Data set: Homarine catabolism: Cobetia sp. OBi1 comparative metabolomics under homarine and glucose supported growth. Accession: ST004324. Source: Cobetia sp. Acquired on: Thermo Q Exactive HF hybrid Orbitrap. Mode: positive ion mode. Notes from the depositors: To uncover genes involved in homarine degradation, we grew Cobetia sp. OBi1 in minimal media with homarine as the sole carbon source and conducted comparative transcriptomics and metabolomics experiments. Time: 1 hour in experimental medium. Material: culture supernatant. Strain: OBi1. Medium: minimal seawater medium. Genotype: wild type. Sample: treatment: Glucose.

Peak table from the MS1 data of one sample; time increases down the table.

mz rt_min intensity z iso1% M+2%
210.113 2.05 6.9e4 - - -
153.103 2.05 6.4e4 - - -
148.087 2.05 4.8e4 - - -
187.087 2.05 3.7e4 - - -
228.123 2.05 3.4e4 - - -
101.073 2.06 5.2e4 - - -
207.092 2.06 3.9e4 - - -
117.091 2.08 1.3e5 - - -
172.040 2.08 1.1e5 - - -
402.234 2.08 1.0e5 - - -
274.213 2.08 6.1e4 - - -
134.072 2.08 5.7e4 - - -
177.103 2.08 4.9e4 - - -
171.121 2.08 4.8e4 - - -
110.097 2.08 4.1e4 - - -
141.102 2.09 7.3e4 - - -
252.025 2.09 6.5e4 - - -
192.102 2.09 6.3e4 - - -
253.086 2.09 6.0e4 - - -
271.097 2.09 5.2e4 - - -
316.155 2.09 4.9e4 - - -
368.098 2.09 4.0e4 - - -
163.098 2.09 4.0e4 - - -
204.066 2.09 3.4e4 - - -
140.144 2.11 7.3e4 - - -
157.084 2.11 5.4e4 - - -
67.042 2.11 4.5e4 - - -
113.060 2.11 4.4e4 - - -
297.254 2.12 1.6e5 - - -
177.113 2.12 1.5e5 - - -
451.427 2.12 1.5e5 1 33 -
159.150 2.12 1.5e5 - - -
86.097 2.12 8.4e4 - - -
352.190 2.12 6.3e4 - - -
160.133 2.12 5.2e4 - - -
228.233 2.12 3.9e4 - - -
134.097 2.12 3.9e4 - - -
181.076 2.14 1.4e5 - - -
202.087 2.14 8.3e4 - - -
158.072 2.14 8.0e4 - - -
227.438 2.14 7.6e4 - - -
204.124 2.14 7.2e4 - - -
113.776 2.14 6.3e4 - - -
252.181 2.14 6.2e4 - - -
262.092 2.14 5.9e4 - - -
183.102 2.14 5.7e4 - - -
215.088 2.14 4.8e4 - - -
72.045 2.14 4.4e4 - - -
148.112 2.14 4.2e4 - - -
102.067 2.14 3.5e4 - - -
250.052 2.14 3.1e4 - - -
134.060 2.15 1.4e5 - - -
143.118 2.15 9.0e4 - - -
183.150 2.15 8.8e4 - - -
145.076 2.15 6.0e4 - - -
107.061 2.15 5.9e4 - - -
340.260 2.15 4.8e4 - - -
185.129 2.15 4.8e4 - - -
246.243 2.15 4.2e4 - - -
225.160 2.15 4.2e4 - - -
198.088 2.17 6.5e4 - - -
708.512 2.17 5.3e4 - - -
249.103 2.17 4.2e4 - - -
216.049 2.17 3.5e4 - - -
358.208 2.18 1.5e5 - - -
169.123 2.20 8.5e4 - - -
181.026 2.20 7.0e4 - - -
151.076 2.20 4.9e4 - - -
247.202 2.21 1.5e5 - - -
137.071 2.21 1.4e5 - - -
402.213 2.21 7.5e4 - - -
217.108 2.23 1.6e5 - - -
223.971 2.23 1.4e5 - - -
285.229 2.23 1.3e5 - - -
225.969 2.23 1.1e5 - - -
99.045 2.23 1.1e5 - - -
215.082 2.23 9.9e4 - - -
148.040 2.23 9.8e4 - - -
328.165 2.23 9.6e4 - - -
424.036 2.23 8.2e4 - - -
329.172 2.23 6.9e4 - - -
242.176 2.23 6.8e4 - - -
194.081 2.23 6.1e4 - - -
254.118 2.23 5.8e4 - - -
169.134 2.23 5.3e4 - - -
95.019 2.23 4.5e4 - - -
96.056 2.23 3.4e4 - - -
266.082 2.24 1.6e5 - - -
170.060 2.24 1.6e5 - - -
180.066 2.24 1.6e5 - - -
232.155 2.24 1.5e5 - - -
216.124 2.24 1.4e5 - - -
358.237 2.24 1.4e5 - - -
134.091 2.24 1.4e5 - - -
321.166 2.24 1.3e5 - - -
184.097 2.24 1.3e5 - - -
210.113 2.24 1.3e5 - - -
166.098 2.24 1.3e5 - - -
265.061 2.24 1.3e5 - - -
218.139 2.24 1.3e5 - - -
